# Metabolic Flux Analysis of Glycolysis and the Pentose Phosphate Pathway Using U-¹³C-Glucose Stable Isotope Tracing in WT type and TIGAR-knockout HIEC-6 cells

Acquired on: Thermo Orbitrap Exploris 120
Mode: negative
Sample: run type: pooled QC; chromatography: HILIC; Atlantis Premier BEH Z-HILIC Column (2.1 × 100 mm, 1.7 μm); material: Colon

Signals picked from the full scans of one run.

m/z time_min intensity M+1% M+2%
137.8918 5.58 1.3e5 - -
114.9341 5.59 5.6e5 - -
300.0489 5.59 4.4e5 - -
177.9030 5.59 3.0e5 - -
99.9257 5.59 2.8e5 - -
282.9576 5.59 1.7e5 - -
200.9547 5.59 1.5e5 - -
196.9035 5.60 8.9e5 - -
118.9269 5.60 3.0e5 - -
274.1044 5.61 2.1e5 - -
143.9914 5.61 1.3e5 - -
398.9818 5.61 1.3e5 - -
133.0142 5.61 1.2e5 - -
116.9725 5.62 3.4e5 - -
480.9849 5.62 1.9e5 - -
177.8953 5.62 1.6e5 - -
365.0315 5.62 1.5e5 24 -
481.9829 5.63 2.9e5 41 -
305.0230 5.63 2.0e5 - -
447.0347 5.63 1.3e5 30 -
174.0408 5.63 1.3e5 - -
117.9287 5.64 1.1e6 - -
283.0285 5.64 2.3e5 17 -
147.0299 5.65 5.0e5 - -
129.0194 5.65 3.8e5 - -
199.8509 5.65 2.1e5 - -
180.8421 5.65 1.5e5 - -
544.7961 5.67 3.2e5 - -
331.8304 5.67 3.2e5 - -
412.8842 5.67 8.1e5 - -
554.7788 5.67 3.1e5 - -
706.8116 5.67 2.5e5 - -
196.9507 5.68 1.1e6 - -
80.9632 5.68 7.6e5 - -
296.8946 5.68 6.4e5 - -
330.8793 5.68 4.6e5 - -
144.0315 5.68 4.0e5 - -
667.7164 5.68 3.8e5 - -
112.0152 5.68 2.8e5 - -
232.9022 5.68 2.8e5 - -
264.9519 5.68 2.8e5 - -
296.8830 5.68 2.1e5 - -
203.0738 5.68 6.2e5 - -
350.8381 5.68 5.4e5 - -
298.8583 5.68 5.2e5 - -
160.9295 5.68 3.7e5 - -
121.0155 5.68 3.6e5 - -
80.0016 5.68 3.5e5 - -
556.7858 5.68 3.0e5 - -
618.7841 5.68 2.9e5 - -
276.8611 5.69 1.1e6 - -
258.8505 5.69 4.8e5 - -
652.7564 5.69 2.9e5 - -
197.9008 5.69 2.9e5 - -
258.9265 5.69 2.6e5 - -
376.9263 5.69 1.9e5 - -
586.8535 5.70 8.9e5 - -
349.8408 5.70 8.5e5 - -
448.8154 5.70 4.8e5 - -
782.8068 5.70 3.1e5 - -
608.8356 5.70 2.9e5 - -
300.9093 5.70 2.2e5 - -
348.8429 5.70 8.2e5 - -
318.9198 5.70 5.9e5 - -
260.9389 5.70 5.2e5 - -
534.8043 5.70 4.9e5 - -
397.8897 5.70 4.8e5 - -
610.7993 5.70 4.6e5 - -
732.7215 5.70 4.0e5 - -
318.8767 5.70 3.9e5 - -
109.0155 5.70 2.6e5 - -
104.0128 5.70 2.3e5 - -
762.7325 5.70 1.9e5 - -
237.9023 5.70 1.3e5 - -
250.8662 5.71 3.5e5 - -
96.9935 5.71 3.3e5 - -
178.9600 5.71 2.5e5 - -
804.7890 5.71 2.0e5 - -
336.8759 5.71 1.9e5 - -
174.9469 5.72 9.9e5 - -
330.8322 5.72 1.7e5 - -
826.7692 5.72 1.5e5 - -
535.0369 5.73 1.0e6 - -
275.0173 5.73 1.0e6 - -
229.0116 5.73 6.9e5 - -
146.0346 5.73 4.0e5 - -
118.0159 5.73 3.1e5 - -
641.0904 5.73 2.1e5 - -
96.9739 5.73 8.9e5 - -
254.9132 5.73 8.4e5 - -
145.0267 5.73 5.4e5 - -
152.9862 5.73 5.1e5 - -
84.9906 5.73 4.6e5 - -
510.8590 5.73 4.0e5 - -
135.0424 5.73 3.9e5 - -
117.0206 5.73 3.6e5 - -
654.7610 5.73 3.0e5 - -
227.0741 5.73 1.9e5 - -
434.8654 5.74 8.3e5 - -
566.7786 5.74 4.1e5 - -
